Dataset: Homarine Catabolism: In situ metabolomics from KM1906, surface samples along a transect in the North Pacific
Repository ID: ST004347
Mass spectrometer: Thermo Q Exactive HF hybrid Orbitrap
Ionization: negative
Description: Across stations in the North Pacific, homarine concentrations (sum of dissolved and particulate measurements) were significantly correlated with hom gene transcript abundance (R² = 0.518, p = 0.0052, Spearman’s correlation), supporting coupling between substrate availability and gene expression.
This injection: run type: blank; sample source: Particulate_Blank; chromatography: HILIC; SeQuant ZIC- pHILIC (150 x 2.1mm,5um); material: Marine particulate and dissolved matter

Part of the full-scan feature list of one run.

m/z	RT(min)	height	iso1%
116.949	19.81	6.0e4	-
257.948	19.83	7.3e4	-
203.093	19.83	6.4e4	-
195.905	19.86	5.1e4	-
312.397	19.88	7.4e4	-
157.000	19.88	4.1e4	-
311.169	19.89	5.7e4	-
87.019	19.89	4.5e4	-
63.961	19.89	4.4e4	-
288.909	19.91	4.7e4	-
135.035	19.91	4.6e4	-
232.924	19.92	8.4e4	-
195.947	19.92	7.7e4	-
146.024	19.92	5.7e4	-
93.017	19.92	4.4e4	-
162.967	19.95	9.2e4	-
108.055	19.97	1.2e5	-
112.039	19.97	1.1e5	-
156.056	19.97	9.1e4	-
104.024	19.97	7.8e4	-
158.035	19.97	7.6e4	-
134.985	19.97	6.1e4	-
141.965	19.98	8.2e4	-
152.046	20.00	1.8e5	-
165.077	20.00	1.3e5	-
151.050	20.00	9.5e4	-
160.062	20.00	9.3e4	-
135.067	20.00	7.4e4	-
135.019	20.00	6.4e4	-
158.071	20.00	6.4e4	-
217.072	20.00	5.3e4	-
108.019	20.01	3.8e5	-
97.040	20.01	2.9e5	-
93.008	20.01	2.7e5	-
74.024	20.01	1.7e5	-
146.035	20.01	1.7e5	-
173.046	20.01	1.7e5	-
99.019	20.01	1.7e5	-
108.039	20.01	1.2e5	-
205.073	20.01	9.7e4	-
72.992	20.01	9.5e4	-
210.078	20.01	8.9e4	-
165.041	20.01	8.7e4	-
76.003	20.01	8.6e4	-
80.011	20.01	8.4e4	-
154.061	20.01	8.0e4	-
200.057	20.01	8.0e4	-
151.062	20.01	7.6e4	-
165.018	20.01	7.4e4	-
176.057	20.01	6.9e4	-
182.056	20.01	6.6e4	-
115.029	20.01	6.4e4	-
159.030	20.01	5.2e4	-
312.896	20.01	4.2e4	-
146.054	20.03	6.5e4	-
143.070	20.04	7.0e4	-
157.086	20.04	5.2e4	-
212.016	20.07	8.5e4	-
182.957	20.07	8.0e4	-
180.957	20.07	6.5e4	-
167.056	20.07	3.6e4	-
195.905	20.09	6.6e4	-
114.935	20.09	4.3e4	-
61.001	20.10	1.8e5	-
116.949	20.10	5.2e4	-
206.952	20.12	7.4e4	-
232.924	20.12	5.6e4	-
311.398	20.13	6.9e4	-
160.051	20.15	2.8e5	-
201.078	20.15	1.4e5	-
89.013	20.15	1.3e5	-
156.056	20.15	9.9e4	-
200.094	20.15	9.2e4	-
255.100	20.15	8.5e4	-
149.035	20.15	7.7e4	-
218.068	20.15	7.3e4	-
172.051	20.15	6.9e4	-
207.088	20.15	5.8e4	-
184.062	20.16	1.2e5	-
176.082	20.16	8.4e4	-
169.051	20.16	6.9e4	-
257.948	20.16	6.6e4	-
243.100	20.16	6.3e4	-
63.961	20.18	5.4e4	-
241.435	20.18	5.4e4	-
134.984	20.19	5.8e4	-
238.949	20.19	5.3e4	-
79.029	20.19	4.9e4	-
123.939	20.21	3.8e4	-
121.040	20.22	2.9e5	-
186.078	20.22	2.8e5	-
116.024	20.22	2.0e5	-
133.040	20.22	2.0e5	-
119.024	20.22	1.7e5	-
156.000	20.22	1.7e5	-
135.055	20.22	1.6e5	-
185.083	20.22	1.3e5	-
196.062	20.22	1.1e5	-
230.967	20.22	1.0e5	-
203.057	20.22	9.6e4	-
148.112	20.22	8.4e4	-
71.013	20.22	5.9e4	-
84.027	20.22	4.8e4	-
123.983	20.22	4.3e4	-
61.009	20.22	4.3e4	-
92.049	20.24	2.2e5	-
212.018	20.24	1.1e5	-
182.957	20.24	7.4e4	-
194.970	20.24	6.3e4	-
215.068	20.24	6.1e4	-
187.958	20.25	5.8e4	-
158.963	20.27	7.5e4	-
272.883	20.27	4.6e4	-
124.005	20.27	4.2e4	-
203.093	20.28	9.5e4	-
147.030	20.28	8.9e4	-
174.078	20.28	8.3e4	-
146.054	20.28	8.2e4	-
188.093	20.28	5.3e4	-
141.000	20.30	2.6e5	-
129.055	20.30	1.0e5	-
311.398	20.30	1.0e5	-
227.014	20.30	9.9e4	-
123.901	20.30	5.7e4	-
228.089	20.31	1.3e5	-
220.944	20.31	1.2e5	-
188.057	20.31	1.1e5	-
225.089	20.31	9.6e4	-
149.054	20.31	8.5e4	-
255.923	20.31	6.7e4	-
211.073	20.31	6.1e4	-
176.057	20.31	5.3e4	-
123.030	20.31	5.1e4	-
250.963	20.31	5.0e4	-
61.036	20.31	4.7e4	-
115.014	20.33	6.0e4	-
226.074	20.33	5.2e4	-
174.954	20.33	5.0e4	-
202.073	20.34	2.1e5	-
212.015	20.34	7.4e4	-
196.447	20.34	5.1e4	-
212.132	20.36	1.1e5	-
217.072	20.36	6.3e4	-
156.040	20.36	5.3e4	-
164.082	20.37	1.0e5	-
152.970	20.39	2.2e5	-
176.082	20.39	6.6e4	-
135.035	20.39	6.0e4	-
112.984	20.39	4.1e4	-
177.077	20.40	2.1e5	-
75.008	20.40	1.8e5	-
198.078	20.40	1.8e5	-
258.944	20.40	7.4e4	-
162.030	20.40	6.3e4	-
126.030	20.40	6.2e4	-
112.998	20.40	6.0e4	-
194.970	20.40	5.0e4	-
110.035	20.42	3.2e5	-
95.024	20.42	3.1e5	-
147.067	20.42	3.0e5	-
125.035	20.42	3.0e5	-
124.051	20.42	3.0e5	-
189.077	20.42	2.8e5	-
162.066	20.42	2.7e5	-
149.046	20.42	2.4e5	-
111.019	20.42	2.2e5	-
138.066	20.42	2.1e5	-
150.030	20.42	1.6e5	-
173.082	20.42	1.4e5	-
135.030	20.42	1.3e5	-
127.050	20.42	1.3e5	-
96.056	20.42	1.2e5	-
212.018	20.42	1.1e5	-
129.030	20.42	1.1e5	-
183.067	20.42	1.0e5	-
104.024	20.42	9.8e4	-
119.060	20.42	9.7e4	-
141.029	20.42	9.0e4	-
160.062	20.42	8.6e4	-
137.046	20.42	8.2e4	-
176.046	20.42	7.7e4	-
79.029	20.42	7.4e4	-
76.987	20.42	7.0e4	-
154.061	20.42	6.4e4	-
180.077	20.42	5.1e4	-
190.061	20.42	5.0e4	-
175.062	20.43	3.7e5	-
187.062	20.43	2.4e5	-
146.071	20.43	2.0e5	-
174.066	20.43	1.6e5	-
69.008	20.43	1.6e5	-
210.078	20.43	1.3e5	-
161.082	20.43	1.3e5	-
199.062	20.43	1.1e5	-
112.039	20.43	7.5e4	-
200.094	20.43	7.3e4	-
312.896	20.43	6.0e4	-
227.018	20.43	5.7e4	-
230.068	20.43	5.1e4	-
174.078	20.45	6.3e4	-
